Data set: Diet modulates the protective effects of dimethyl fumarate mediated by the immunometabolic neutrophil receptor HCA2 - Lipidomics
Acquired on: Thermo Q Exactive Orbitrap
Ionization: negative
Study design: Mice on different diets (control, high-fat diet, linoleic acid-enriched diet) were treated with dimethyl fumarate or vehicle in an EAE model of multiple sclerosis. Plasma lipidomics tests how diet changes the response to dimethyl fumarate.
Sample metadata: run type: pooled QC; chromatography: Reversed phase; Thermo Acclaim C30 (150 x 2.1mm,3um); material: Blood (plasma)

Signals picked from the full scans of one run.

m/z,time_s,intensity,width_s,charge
754.579,832,1.4e5,13,1
816.617,832,1.2e5,13,1
1183.603,832,1.1e5,18,1
972.561,832,1.1e5,15,1
1646.979,832,9.8e4,13,1
636.597,832,7.7e4,11,1
894.629,832,7.0e4,11,1
1040.549,832,7.0e4,15,1
1510.904,832,5.0e4,13,1
682.602,832,4.7e4,11,-
1387.566,832,4.0e4,18,1
1011.666,832,3.8e4,16,-
989.595,832,3.6e4,18,-
688.592,832,3.4e4,8,-
911.652,834,5.9e5,16,1
1604.869,834,5.0e5,15,1
783.642,834,3.7e5,16,1
780.640,834,3.2e5,11,1
979.640,834,3.2e5,16,1
1672.858,834,2.5e5,12,1
1047.628,834,2.3e5,16,1
734.500,834,1.1e5,159,1
1740.848,834,8.7e4,12,1
1503.389,834,8.0e4,11,2
1251.589,834,7.4e4,18,1
762.569,834,5.6e4,18,1
1605.374,834,5.5e4,9,-
892.925,834,5.3e4,15,2
1387.874,834,5.2e4,13,1
926.919,834,5.1e4,15,2
1571.374,834,5.0e4,9,2
1522.812,834,4.6e4,12,1
960.914,834,4.6e4,15,2
994.907,834,4.5e4,13,1
993.655,834,4.4e4,20,1
610.581,837,2.5e5,13,1
956.671,837,2.0e5,13,1
878.654,837,1.9e5,13,1
656.587,837,1.7e5,13,1
1008.723,837,1.4e5,16,1
905.673,837,1.3e5,11,1
1469.395,837,1.0e5,11,-
962.721,837,7.6e4,11,1
925.668,837,6.2e4,20,-
1550.899,837,6.1e4,15,1
673.577,837,6.0e4,13,-
1024.659,837,5.6e4,13,1
1537.384,837,5.5e4,9,1
646.558,837,5.0e4,10,-
1319.578,837,4.7e4,20,1
1468.703,837,4.7e4,15,1
1618.887,837,4.7e4,11,1
1808.835,837,4.2e4,12,1
1061.641,837,4.1e4,18,1
1468.742,837,3.5e4,11,3
1063.396,837,3.4e4,11,-
857.680,839,2.4e5,30,1
667.516,839,2.2e5,162,1
1452.901,839,9.5e4,14,1
1219.811,841,4.6e4,11,1
790.546,842,4.2e4,10,1
695.551,842,3.8e4,11,-
788.586,845,3.0e5,17,1
828.598,845,2.0e5,12,-
846.569,845,1.5e5,12,1
820.613,845,1.2e5,21,1
982.544,845,6.0e4,17,1
856.573,845,5.1e4,14,1
896.586,845,4.6e4,15,1
1500.921,846,1.9e5,13,1
849.675,846,1.5e5,14,1
864.617,846,1.2e5,18,1
873.678,846,9.2e4,16,1
914.557,846,7.5e4,12,1
1050.531,846,4.8e4,12,1
706.531,846,4.1e4,10,1
1118.518,846,3.5e4,12,1
918.665,848,7.7e4,21,1
936.637,848,3.7e4,20,1
862.669,850,3.6e5,13,1
868.649,850,2.4e5,21,-
752.565,850,1.7e5,13,1
930.656,850,1.2e5,13,1
766.580,850,1.1e5,13,1
852.637,850,1.0e5,11,1
1265.817,850,7.4e4,13,1
998.644,850,4.3e4,11,1
757.626,852,1.2e5,19,1
662.613,852,5.4e4,12,1
1157.590,852,4.7e4,21,1
708.619,852,3.7e4,12,-
953.628,853,1.0e5,21,1
1021.616,853,7.2e4,23,1
1089.603,853,5.9e4,21,1
1178.784,853,3.6e4,12,-
870.568,855,3.3e5,12,1
812.586,855,3.0e5,13,1
829.603,855,2.4e5,12,-
914.616,855,1.9e5,19,1
1006.543,855,1.3e5,12,1
